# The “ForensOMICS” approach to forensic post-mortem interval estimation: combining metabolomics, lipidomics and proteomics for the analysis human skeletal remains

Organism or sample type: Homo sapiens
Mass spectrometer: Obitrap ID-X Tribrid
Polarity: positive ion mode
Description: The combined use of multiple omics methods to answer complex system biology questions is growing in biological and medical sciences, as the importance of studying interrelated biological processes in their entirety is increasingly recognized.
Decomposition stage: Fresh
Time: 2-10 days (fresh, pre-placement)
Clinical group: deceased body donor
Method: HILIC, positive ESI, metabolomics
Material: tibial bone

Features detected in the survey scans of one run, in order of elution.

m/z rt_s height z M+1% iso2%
872.768 101 2.0e5 1 65 -
492.323 101 2.0e5 1 31 -
566.461 101 1.9e5 1 43 -
522.435 101 1.9e5 - - -
874.681 101 1.8e5 - - -
580.513 101 1.8e5 - - -
858.686 101 1.8e5 1 49 -
947.704 101 1.7e5 - - -
898.782 101 1.7e5 1 58 -
475.296 101 1.7e5 - - -
406.389 101 1.6e5 - - -
477.414 101 1.5e5 - - -
932.721 101 1.5e5 - - -
875.646 101 1.5e5 - - -
455.370 101 1.4e5 - - -
624.503 101 1.3e5 - - -
594.492 101 1.3e5 - - -
466.373 101 1.1e5 - - -
775.484 101 9.6e4 - - -
436.363 101 9.6e4 - - -
510.461 101 9.3e4 - - -
580.476 101 9.1e4 - - -
422.347 101 8.8e4 - - -
712.556 101 8.6e4 - - -
279.158 101 8.5e4 - - -
508.420 101 8.0e4 - - -
916.727 101 7.8e4 - - -
828.675 101 7.5e4 - - -
615.481 101 7.1e4 - - -
629.468 101 6.6e4 - - -
361.222 102 3.1e5 - - -
900.798 102 2.0e5 - - -
149.023 102 1.8e5 - - -
369.125 102 1.3e5 - - -
329.159 102 1.1e5 - - -
378.321 102 9.0e4 - - -
391.284 102 6.4e4 - - -
874.782 102 2.8e5 1 61 -
504.382 102 1.7e5 2 49 -
990.727 103 2.7e5 1 53 -
758.596 103 2.7e5 - - -
244.190 103 2.6e5 - - -
441.355 103 2.4e5 - - -
874.643 103 2.4e5 - - -
727.534 103 2.1e5 - - -
471.365 103 2.1e5 - - -
173.132 103 2.0e5 - - -
526.895 103 2.0e5 - - -
270.278 103 1.7e5 - - -
463.399 103 1.6e5 - - -
802.623 103 1.5e5 - - -
397.329 103 1.4e5 - - -
573.433 103 1.3e5 - - -
519.404 103 1.3e5 - - -
716.528 103 1.2e5 - - -
427.339 103 1.2e5 - - -
491.430 103 1.1e5 - - -
514.415 103 1.0e5 - - -
449.383 103 1.0e5 - - -
691.464 103 9.3e4 - - -
163.075 103 8.8e4 - - -
490.366 103 8.5e4 - - -
408.308 103 7.7e4 - - -
511.438 103 2.6e5 - - -
155.046 103 2.3e5 - - -
512.378 103 2.1e5 2 69 -
191.142 103 1.9e5 - - -
693.453 103 1.8e5 - - -
532.352 103 1.8e5 - - -
507.270 103 1.7e5 - - -
714.513 103 1.7e5 1 58 -
902.812 103 1.6e5 - - -
133.101 103 1.5e5 - - -
325.141 103 1.5e5 - - -
901.802 103 1.4e5 - - -
518.403 103 1.3e5 - - -
919.673 103 1.2e5 - - -
665.419 103 1.2e5 - - -
963.699 103 1.2e5 - - -
685.477 103 1.2e5 - - -
163.148 103 1.1e5 - - -
846.751 103 9.6e4 - - -
208.169 103 9.6e4 - - -
635.477 103 8.1e4 - - -
351.180 104 1.2e5 - - -
198.185 104 1.2e5 - - -
633.462 104 1.1e5 - - -
457.349 104 8.5e4 - - -
467.278 104 7.7e4 - - -
530.409 104 7.2e4 - - -
391.341 104 2.8e5 - - -
189.112 104 1.1e5 - - -
325.224 104 9.0e4 - - -
193.158 104 8.7e4 - - -
378.357 105 2.9e5 - - -
397.284 105 2.3e5 - - -
962.695 105 2.2e5 - - -
918.669 105 1.8e5 - - -
355.282 105 1.5e5 - - -
360.237 105 9.9e4 - - -
322.258 105 9.8e4 - - -
385.293 105 9.3e4 - - -
452.357 106 2.6e5 - - -
443.334 106 2.1e5 - - -
383.268 106 2.0e5 - - -
399.308 106 1.8e5 - - -
412.389 106 1.5e5 - - -
364.314 106 1.2e5 - - -
323.211 106 1.2e5 - - -
599.491 106 1.1e5 - - -
431.384 106 1.1e5 - - -
429.318 106 9.4e4 - - -
554.425 106 9.3e4 - - -
617.459 106 8.9e4 - - -
497.388 106 8.5e4 - - -
235.169 106 7.7e4 - - -
250.999 106 6.4e4 - - -
322.294 106 2.1e5 - - -
356.279 106 1.7e5 - - -
458.347 106 8.3e4 - - -
444.332 107 2.6e5 - - -
408.331 107 2.1e5 - - -
329.004 107 1.8e5 - - -
203.091 107 3.0e5 - - -
378.329 107 3.0e5 - - -
303.231 107 2.9e5 - - -
308.278 107 2.6e5 - - -
298.204 107 2.6e5 - - -
407.336 107 2.2e5 - - -
335.278 107 2.0e5 - - -
324.273 107 1.9e5 - - -
799.555 107 1.8e5 - - -
534.892 107 1.7e5 - - -
283.189 107 1.7e5 - - -
321.241 107 1.6e5 - - -
366.285 107 1.6e5 - - -
394.316 107 1.6e5 - - -
352.305 107 1.6e5 - - -
400.305 107 1.5e5 - - -
876.795 107 1.5e5 - - -
366.321 107 1.4e5 - - -
177.113 107 1.4e5 - - -
581.385 107 1.3e5 - - -
349.294 107 1.3e5 - - -
315.230 107 9.6e4 - - -
322.185 107 7.4e4 - - -
251.184 107 6.5e4 - - -
488.357 108 2.9e5 - - -
642.513 108 2.6e5 1 29 -
532.383 108 2.6e5 - - -
598.413 108 2.1e5 - - -
278.219 108 2.0e5 - - -
173.153 108 1.8e5 - - -
688.984 108 1.8e5 - - -
306.299 108 1.7e5 - - -
686.538 108 1.5e5 - - -
396.331 108 1.5e5 - - -
289.273 108 1.4e5 - - -
791.618 108 1.4e5 - - -
607.092 108 1.4e5 - - -
358.295 108 1.2e5 - - -
329.246 108 1.2e5 - - -
279.194 108 1.1e5 - - -
709.444 108 1.1e5 - - -
595.400 108 1.0e5 - - -
452.321 108 9.6e4 - - -
537.533 108 9.0e4 - - -
133.085 108 8.8e4 - - -
584.395 108 2.5e5 - - -
354.263 108 1.7e5 - - -
567.368 108 1.5e5 - - -
410.347 108 1.2e5 - - -
277.236 108 1.1e5 - - -
291.215 108 9.6e4 - - -
879.667 109 2.0e5 - - -
717.553 109 2.0e5 - - -
712.507 109 1.9e5 - - -
292.284 109 1.7e5 - - -
541.415 109 1.6e5 - - -
195.137 109 1.4e5 - - -
370.295 109 1.4e5 - - -
598.451 109 1.1e5 - - -
440.357 109 1.1e5 - - -
607.958 109 1.1e5 - - -
319.226 110 2.2e5 - - -
732.510 110 2.0e5 - - -
158.153 110 2.0e5 - - -
430.282 110 1.9e5 - - -
275.200 110 1.5e5 - - -
256.226 110 1.2e5 - - -
293.210 110 2.7e5 - - -
768.537 110 2.6e5 2 94 -
217.161 110 2.2e5 - - -
790.549 110 1.9e5 2 103 -
345.242 110 1.1e5 - - -
358.240 111 2.5e5 - - -
474.308 111 2.4e5 - - -
576.409 111 2.3e5 - - -
507.394 111 2.2e5 - - -
629.464 111 1.7e5 - - -
